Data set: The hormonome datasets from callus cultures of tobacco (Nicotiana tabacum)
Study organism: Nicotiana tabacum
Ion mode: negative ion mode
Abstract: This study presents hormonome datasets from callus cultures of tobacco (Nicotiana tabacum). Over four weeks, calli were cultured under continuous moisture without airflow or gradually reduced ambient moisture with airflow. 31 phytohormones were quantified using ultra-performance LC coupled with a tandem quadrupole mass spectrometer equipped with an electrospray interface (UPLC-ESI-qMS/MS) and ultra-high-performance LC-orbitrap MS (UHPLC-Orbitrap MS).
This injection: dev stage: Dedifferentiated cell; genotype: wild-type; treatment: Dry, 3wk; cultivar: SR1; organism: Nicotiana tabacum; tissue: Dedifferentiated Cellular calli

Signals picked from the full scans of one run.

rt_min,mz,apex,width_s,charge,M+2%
6.06,291.135,5.4e4,5,-,-
6.10,289.051,1.1e4,4,-,-
6.13,291.182,4.3e4,4,-,-
6.15,289.112,1.5e3,3,-,-
6.17,289.103,1.9e3,4,-,-
6.17,290.988,1.9e3,9,-,-
6.18,291.008,9.4e2,2,-,-
6.19,289.062,1.8e3,4,-,-
6.23,291.072,3.3e3,11,-,-
6.26,290.988,1.7e3,3,-,-
6.29,289.051,3.8e3,5,-,-
6.32,290.987,1.5e3,4,-,-
6.32,289.075,9.5e3,11,-,-
6.34,291.145,3.6e4,10,-,-
6.34,291.054,8.6e3,6,-,-
6.38,291.182,5.3e3,7,-,-
6.40,289.157,5.2e3,4,-,-
6.42,289.061,3.0e4,5,-,-
6.45,291.091,6.2e4,6,-,-
6.51,289.129,1.6e5,6,-,-
6.52,289.166,3.7e5,7,-,-
6.55,291.135,3.5e7,5,-,-
6.56,289.120,1.2e5,6,-,-
6.58,289.051,2.5e5,6,-,-
6.66,291.063,2.5e3,8,-,-
6.69,291.072,3.6e3,3,-,-
6.70,291.108,1.9e4,8,-,-
6.71,289.093,6.6e4,6,-,-
6.71,289.121,1.1e4,6,-,-
6.71,291.099,4.6e4,5,-,-
6.72,291.144,1.5e4,6,-,-
6.74,291.181,1.2e4,5,-,-
6.75,289.130,3.0e5,10,-,-
6.80,289.138,1.8e3,2,-,-
6.80,291.124,2.1e3,6,-,-
6.84,289.180,2.8e3,20,-,-
6.87,291.096,4.1e5,5,-,-
6.88,291.067,6.7e4,4,-,-
6.88,289.002,5.0e3,5,-,-
6.89,289.111,2.9e3,2,-,-
6.91,291.108,3.2e4,7,-,-
6.94,289.104,3.1e3,6,-,-
6.96,291.173,1.0e3,3,-,-
6.96,289.049,2.6e3,14,-,-
6.97,289.111,2.2e3,4,-,-
6.98,289.032,2.2e3,3,-,-
6.99,291.181,3.4e4,10,-,-
7.03,291.063,1.8e3,4,-,-
7.05,291.072,2.2e3,8,-,-
7.05,289.075,1.4e4,6,-,-
7.06,291.123,1.5e3,5,-,-
7.10,291.135,8.6e4,9,-,-
7.13,291.145,6.5e4,10,-,-
7.13,291.099,4.6e4,5,-,-
7.16,289.166,1.2e5,13,-,-
7.16,291.091,8.3e4,6,-,-
7.17,289.120,1.6e4,7,-,-
7.19,291.066,4.8e3,12,-,-
7.19,290.988,1.7e3,11,-,-
7.20,291.172,2.3e3,5,-,-
7.21,289.062,3.9e4,34,-,-
7.22,291.078,2.8e3,3,-,-
7.23,291.009,3.4e3,6,-,-
7.25,289.130,2.1e5,7,-,-
7.28,291.099,4.4e4,7,-,-
7.30,289.103,6.9e3,5,-,-
7.33,291.008,1.1e3,5,-,-
7.33,289.083,4.4e4,5,-,-
7.35,291.127,3.2e3,6,-,-
7.36,289.120,7.7e4,4,-,-
7.37,290.988,1.9e3,5,-,-
7.38,289.093,8.5e4,5,-,-
7.40,289.180,2.0e3,6,-,-
7.41,289.036,2.5e3,9,-,-
7.47,289.166,1.8e5,6,-,-
7.47,291.091,9.5e4,4,-,-
7.48,289.129,2.9e5,5,-,-
7.52,137.049,1.3e4,3,-,-
7.54,141.050,5.0e3,2,-,-
7.54,140.986,3.9e4,6,-,-
7.54,141.056,2.4e4,10,-,-
7.54,141.092,1.1e4,7,-,-
7.55,141.017,3.9e4,31,-,-
7.58,137.036,2.9e3,6,-,-
7.62,141.039,4.6e2,2,-,-
7.65,137.020,3.3e4,6,-,-
7.66,140.986,3.9e4,2,-,-
7.71,137.036,2.7e3,4,-,-
7.72,140.986,4.0e4,6,-,-
7.74,141.050,1.4e4,8,-,-
7.76,141.031,3.7e3,27,-,-
7.77,137.097,1.3e3,10,-,-
7.79,141.023,7.3e2,2,-,-
7.82,137.024,3.5e5,9,-,-
7.84,140.986,3.8e4,4,-,-
7.86,137.061,1.3e4,8,-,-
7.87,141.092,1.2e4,12,-,-
7.90,140.986,3.6e4,2,-,-
7.91,136.974,8.8e2,2,-,-
7.92,140.986,3.7e4,5,-,-
